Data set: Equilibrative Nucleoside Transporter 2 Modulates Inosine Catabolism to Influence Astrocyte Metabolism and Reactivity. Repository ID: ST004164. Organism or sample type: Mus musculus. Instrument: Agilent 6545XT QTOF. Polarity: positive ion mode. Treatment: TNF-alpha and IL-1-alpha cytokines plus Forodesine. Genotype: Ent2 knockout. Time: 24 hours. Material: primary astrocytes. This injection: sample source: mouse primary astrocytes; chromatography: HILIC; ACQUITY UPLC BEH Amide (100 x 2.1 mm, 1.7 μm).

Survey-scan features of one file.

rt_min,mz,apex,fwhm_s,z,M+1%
3.81,628.956,2.9e3,2,-,-
3.81,382.948,2.3e3,1,-,-
3.82,710.960,2.8e3,2,-,-
3.86,679.012,1.2e4,3,1,10
3.86,761.015,9.2e3,4,1,12
3.86,843.018,4.9e3,4,1,15
3.86,925.020,4.3e3,3,1,17
3.86,1007.023,2.7e3,3,1,21
3.87,268.999,8.0e4,4,1,3
3.87,515.007,1.9e4,4,1,7
3.87,433.004,1.8e4,3,1,6
3.87,597.010,1.1e4,4,1,9
3.87,776.989,4.4e3,5,1,18
3.87,351.000,2.7e3,4,-,-
3.87,858.991,2.7e3,5,1,18
3.87,940.994,2.6e3,4,1,25
3.88,104.993,2.8e4,4,1,2
3.88,186.995,1.7e4,4,1,3
3.88,448.977,1.1e4,3,1,8
3.88,530.980,9.9e3,3,1,12
3.88,694.986,6.2e3,2,1,13
3.88,612.983,5.7e3,2,1,12
3.88,292.959,3.8e3,3,-,-
3.88,366.974,3.0e3,3,-,-
3.88,792.962,2.2e3,2,1,23
3.88,538.968,2.0e3,2,-,-
3.88,874.965,1.7e3,2,-,-
3.88,284.972,3.6e4,3,1,4
3.88,128.953,9.7e3,5,-,-
3.88,202.969,7.3e3,3,1,7
3.88,464.952,5.0e3,3,1,11
3.88,546.954,4.3e3,3,1,10
3.88,120.966,3.7e3,4,-,-
3.88,710.960,2.9e3,2,1,14
3.88,628.957,2.6e3,3,1,16
3.88,554.941,2.0e3,2,-,-
3.88,726.933,1.7e3,2,-,-
3.88,636.944,1.7e3,3,-,-
3.89,300.946,1.1e4,3,1,5
3.89,218.943,6.3e3,4,1,5
3.89,308.933,5.6e3,4,-,-
3.89,562.928,2.0e3,3,-,-
3.89,382.948,2.0e3,3,-,-
3.89,570.915,2.0e3,3,-,-
3.89,472.939,1.7e3,3,-,-
3.90,136.940,2.2e4,4,1,2
3.90,316.919,3.6e3,4,-,-
3.90,480.925,1.8e3,4,-,-
3.91,144.927,1.8e4,5,-,-
3.91,324.907,5.2e3,4,-,-
3.93,160.901,2.7e4,8,-,-
3.93,94.930,3.9e3,8,-,-
3.94,222.988,4.7e3,2,-,-
3.94,207.014,4.3e3,3,-,-
3.94,162.899,2.4e3,8,-,-
3.95,176.875,1.6e4,11,-,-
3.95,178.873,3.0e3,12,-,-
3.96,191.040,2.1e3,2,-,-
4.02,146.118,1.3e4,5,1,7
4.02,84.045,4.7e3,6,-,-
4.04,87.044,3.2e3,6,-,-
4.10,160.133,8.9e3,7,1,8
4.12,230.922,2.0e3,6,-,-
4.13,515.213,2.9e4,3,1,10
4.13,810.270,6.6e3,3,1,17
4.13,794.296,1.8e3,3,1,23
4.14,258.111,1.6e6,6,1,7
4.14,104.107,2.0e5,6,1,3
4.14,553.169,1.2e5,4,1,9
4.14,537.195,3.0e4,4,1,9
4.14,125.000,2.0e4,5,1,2
4.14,166.063,7.1e3,6,1,4
4.15,296.067,6.4e5,7,1,6
4.15,280.093,1.6e5,7,1,5
4.15,236.993,3.9e4,6,1,4
4.15,184.073,3.6e4,5,1,4
4.15,86.096,3.6e4,7,1,4
4.15,221.018,2.5e4,7,1,4
4.15,284.106,5.0e3,5,1,8
4.15,362.083,3.6e3,6,1,15
4.15,98.984,2.4e3,6,-,-
4.16,442.086,2.0e3,7,1,16
4.17,400.039,4.2e3,6,1,15
4.23,369.213,3.9e3,8,-,-
4.25,538.109,1.7e4,4,1,14
4.25,576.064,5.9e3,4,1,15
4.25,560.090,1.7e3,4,1,19
4.27,357.212,4.9e3,10,-,-
4.29,127.123,7.8e3,75,-,-
4.33,139.123,4.8e3,74,-,-
4.42,85.085,2.7e3,65,-,-
4.43,129.139,1.9e4,57,-,-
4.47,423.100,3.6e4,3,1,11
4.47,461.055,6.3e3,3,1,13
4.47,225.207,2.7e3,11,-,-
4.47,445.080,2.0e3,3,1,17
4.48,421.085,4.4e4,3,1,10
4.48,459.040,8.5e3,3,1,11
4.48,443.066,2.6e3,3,1,14
4.52,84.045,1.7e5,4,1,3
4.52,102.055,1.9e4,4,1,4
4.52,130.050,8.9e3,4,1,7
4.52,148.060,4.4e3,4,-,-
4.52,56.049,3.3e3,4,-,-
4.52,85.028,3.2e3,4,-,-
4.52,223.972,2.2e3,3,-,-
4.53,245.954,2.8e3,4,-,-
4.53,261.928,2.7e3,4,-,-
4.55,84.081,6.4e4,64,-,-
4.63,231.938,2.2e3,4,-,-
4.63,247.911,1.7e3,4,-,-
4.68,198.197,1.9e3,67,-,-
4.68,144.065,1.7e3,3,-,-
4.69,227.114,4.6e3,5,1,12
4.69,156.077,4.2e3,5,-,-
4.69,110.071,3.7e3,6,-,-
4.69,98.060,3.7e3,3,-,-
4.71,176.875,4.7e3,10,-,-
4.73,160.901,3.8e3,10,-,-
4.76,261.145,1.9e3,3,-,-
4.80,98.096,1.1e4,74,-,-
4.80,112.112,8.0e3,56,-,-
4.81,346.047,3.5e3,3,-,-
4.82,308.091,3.3e3,3,1,13
5.01,348.070,1.5e4,3,1,8
5.01,203.223,2.9e3,56,-,-
5.02,136.062,6.5e3,4,-,-
5.05,158.165,1.3e4,51,-,-
5.05,89.108,8.8e3,60,-,-
5.07,646.043,3.1e3,3,1,15
5.08,608.087,4.6e3,3,1,12
5.08,204.086,2.7e3,4,-,-
5.10,258.110,2.1e3,3,-,-
5.12,664.115,2.2e4,3,1,15
5.12,141.138,8.0e3,66,-,-
5.13,146.165,8.0e3,7,-,-
5.14,203.223,2.8e3,7,-,-
5.15,215.223,3.3e4,8,1,9
5.17,227.223,2.8e4,71,-,-
5.17,160.901,3.0e3,6,-,-
5.17,176.875,3.0e3,5,-,-
5.19,115.123,3.3e3,60,-,-
5.19,228.226,2.8e3,69,-,-
5.22,72.081,9.5e3,73,-,-
5.23,489.114,2.0e4,2,1,12
5.23,170.057,3.9e3,2,-,-
5.23,527.069,1.6e3,3,-,-
5.24,212.044,1.0e5,2,1,2
5.24,423.078,7.0e3,2,1,7
5.24,90.055,6.7e3,3,-,-
5.24,114.066,6.0e3,3,-,-
5.24,249.999,4.5e3,3,-,-
5.24,123.980,3.8e3,3,-,-
5.24,216.014,3.7e3,3,-,-
5.24,122.996,3.5e3,2,-,-
5.24,231.988,3.1e3,2,-,-
5.24,258.110,2.9e3,3,-,-
5.24,195.017,2.5e3,3,-,-
5.24,136.048,2.1e3,3,-,-
5.24,445.059,2.0e3,2,-,-
5.24,290.020,1.9e3,2,-,-
5.24,461.033,1.7e3,2,-,-
5.25,526.127,9.2e3,2,1,16
5.25,132.076,3.8e3,2,-,-
5.29,129.139,1.5e4,8,-,-
5.29,146.165,7.4e3,8,-,-
5.29,203.223,2.7e3,7,-,-
5.29,160.901,1.7e3,3,-,-
5.32,399.145,6.4e4,4,1,10
5.32,250.093,5.8e3,4,1,9
5.32,298.096,2.2e3,4,1,13
5.33,137.046,3.5e4,3,1,4
5.33,387.009,5.2e3,3,1,8
5.33,371.036,1.9e3,4,-,-
5.33,112.051,1.7e3,4,-,-
5.34,357.122,5.2e3,5,1,13
5.34,349.053,1.7e3,4,-,-
5.37,112.112,6.5e3,8,-,-
5.44,98.985,1.8e3,5,-,-
5.47,428.036,2.4e4,2,1,8
5.47,136.062,1.9e3,3,-,-
5.49,112.051,2.7e3,5,-,-
5.56,179.982,1.6e3,5,-,-
5.57,142.027,4.0e3,4,-,-
5.58,340.080,5.9e3,2,1,11
5.58,341.158,1.7e3,6,-,-
5.66,728.168,1.8e4,2,1,18
5.71,396.200,3.0e3,6,-,-
5.72,262.051,1.0e5,11,-,-
5.72,286.086,5.0e3,9,-,-
5.74,184.074,3.1e6,7,1,5
5.74,86.097,2.6e5,6,1,3
5.74,125.000,2.2e5,6,1,1
5.74,80.974,6.4e3,6,-,-
5.74,71.073,3.3e3,6,-,-
5.75,367.140,2.2e5,3,1,5
5.75,98.985,3.8e4,6,-,-
5.75,166.063,2.9e4,6,1,4
5.75,104.107,2.1e4,6,1,6
5.75,222.029,1.5e4,6,1,5
5.75,427.105,1.1e4,4,1,12
5.75,62.964,2.0e3,6,-,-
5.75,184.967,1.8e3,13,-,-
5.75,389.120,1.8e3,4,-,-
5.76,206.056,1.4e4,7,1,4
5.77,263.052,5.4e3,11,-,-
5.77,146.981,2.2e3,7,-,-
5.79,264.050,1.9e3,14,-,-
5.82,205.154,2.6e3,7,-,-
5.82,338.075,1.8e3,6,-,-
5.84,89.108,1.8e3,7,-,-
5.89,508.003,5.5e4,5,1,5
5.90,545.957,5.9e3,7,1,9
5.90,529.983,5.2e3,7,1,10
5.93,247.094,2.4e3,6,-,-
5.94,258.110,1.7e3,9,-,-
5.95,119.035,2.0e3,11,-,-
5.96,136.062,3.7e4,9,-,-
6.08,146.165,1.8e3,5,-,-
6.10,112.112,1.7e3,5,-,-
6.11,130.097,7.0e3,4,-,-
6.12,175.119,8.7e4,4,1,4
6.12,116.071,1.2e4,4,1,4
6.12,158.093,1.9e3,5,-,-
6.14,184.073,7.5e4,5,1,4
6.14,484.975,6.7e3,4,1,7
6.14,262.051,4.7e3,6,1,10
6.14,125.000,3.5e3,6,-,-
6.16,613.160,2.1e5,4,1,17
6.18,635.140,4.3e3,5,1,21
6.19,651.114,5.5e3,5,1,18
6.24,139.123,3.1e3,254,-,-
6.25,189.134,3.5e3,7,-,-
6.34,483.990,3.3e3,4,-,-
6.37,112.051,5.0e3,8,-,-
6.46,375.224,9.2e3,3,1,15
6.47,523.997,4.2e3,5,1,9
6.49,130.086,4.8e3,9,1,8
6.53,189.160,2.3e4,7,1,9
6.64,144.102,1.9e3,6,-,-
6.65,260.197,1.3e4,6,1,10
6.66,242.642,3.9e3,5,2,27
6.66,484.275,1.7e3,5,1,24
6.73,89.108,7.0e3,85,-,-
6.74,227.223,2.5e4,243,-,-
6.75,158.165,1.3e4,83,-,-
6.76,218.150,3.5e3,5,-,-
6.77,129.139,8.2e3,65,-,-
6.86,144.102,1.0e5,6,1,5
6.86,84.081,9.2e4,11,1,4
6.86,161.129,2.3e4,7,1,6
6.86,72.081,2.2e4,9,1,10
6.96,146.165,5.9e3,63,-,-
6.97,98.096,7.3e3,95,-,-
6.98,141.138,4.9e3,183,-,-
6.99,142.086,5.1e3,9,1,9
7.00,246.182,1.4e5,6,1,7
7.00,230.186,7.3e3,8,1,12
7.00,127.123,4.6e3,86,-,-
7.01,115.123,2.5e3,93,-,-
7.04,112.112,3.7e3,65,-,-
7.10,228.226,2.5e3,250,-,-
7.14,215.223,1.7e4,166,-,-
7.15,357.250,1.2e4,10,-,-
7.17,358.252,1.7e3,10,-,-
7.19,261.174,2.8e4,22,1,9
7.19,175.144,2.6e3,9,-,-
7.21,173.074,3.8e3,24,-,-
7.23,298.187,2.8e3,10,1,16
7.38,369.249,2.8e3,10,1,19
7.59,712.932,2.1e3,4,-,-
7.60,709.936,8.9e4,3,1,2
7.60,710.079,8.8e4,3,1,2
7.60,828.090,8.6e4,3,1,4
7.60,993.506,7.0e4,3,1,8
7.60,993.707,6.7e4,3,1,4
7.60,710.222,6.2e4,3,1,2
7.60,709.792,6.0e4,3,1,6
7.60,827.923,5.7e4,3,3,145
7.60,993.907,4.9e4,3,1,3
7.60,993.305,4.6e4,3,1,29
7.60,994.107,2.7e4,3,1,5
7.60,827.755,2.1e4,3,-,-
7.60,709.648,2.1e4,3,1,43
7.60,828.758,1.9e4,3,1,5
7.60,993.103,1.4e4,3,-,-
7.60,997.901,7.9e3,3,1,11
7.60,998.101,7.8e3,3,1,6
7.60,998.301,5.5e3,3,-,-
7.60,1001.095,2.8e3,3,1,45
7.60,997.499,2.6e3,3,-,-
7.60,713.219,2.5e3,4,-,-
7.60,1241.627,2.5e3,3,1,24
7.60,1001.495,2.2e3,3,1,58
7.60,713.361,2.2e3,4,-,-
7.60,621.820,2.1e3,3,-,-
7.60,1000.895,1.8e3,3,1,65
7.60,1242.127,1.8e3,3,-,-
7.60,1241.377,1.7e3,3,2,148
7.60,828.424,6.3e4,3,1,3
7.60,710.365,3.8e4,3,1,2
7.60,710.508,1.8e4,3,1,3
7.60,621.320,8.1e3,4,-,-
7.60,621.445,6.5e3,4,-,-
7.60,997.700,5.6e3,3,1,39
7.60,621.570,5.6e3,4,-,-
7.60,621.194,5.6e3,4,2,73
7.60,998.502,3.6e3,3,-,-
7.60,831.752,2.9e3,3,3,78
7.60,621.068,2.7e3,3,-,-
7.60,1001.295,2.6e3,3,1,61
7.60,713.075,2.5e3,4,-,-
7.60,831.586,2.3e3,3,3,142
7.60,834.414,1.8e3,3,1,32
7.87,246.181,1.8e3,7,-,-
7.95,206.152,2.2e3,16,-,-
8.03,952.744,2.2e3,23,-,-
8.05,779.611,2.1e3,21,-,-
8.05,779.703,1.7e3,24,-,-
8.06,779.428,1.6e3,20,-,-
8.10,952.856,1.7e3,20,-,-
8.12,952.410,2.0e3,23,-,-
8.15,952.522,2.5e3,22,-,-
8.15,952.633,2.5e3,23,-,-
8.15,779.520,2.3e3,21,-,-
8.77,118.086,2.0e3,271,-,-
8.96,685.280,3.0e3,16,-,-
8.98,176.092,3.8e3,19,-,-
8.98,510.196,2.6e3,18,-,-
9.00,343.144,6.8e3,18,2,30
10.90,224.128,4.7e3,389,-,-
12.54,201.102,2.4e3,103,-,-
12.99,58.065,3.2e3,90,-,-
13.01,116.107,6.8e3,87,-,-
13.18,122.081,2.0e3,291,-,-
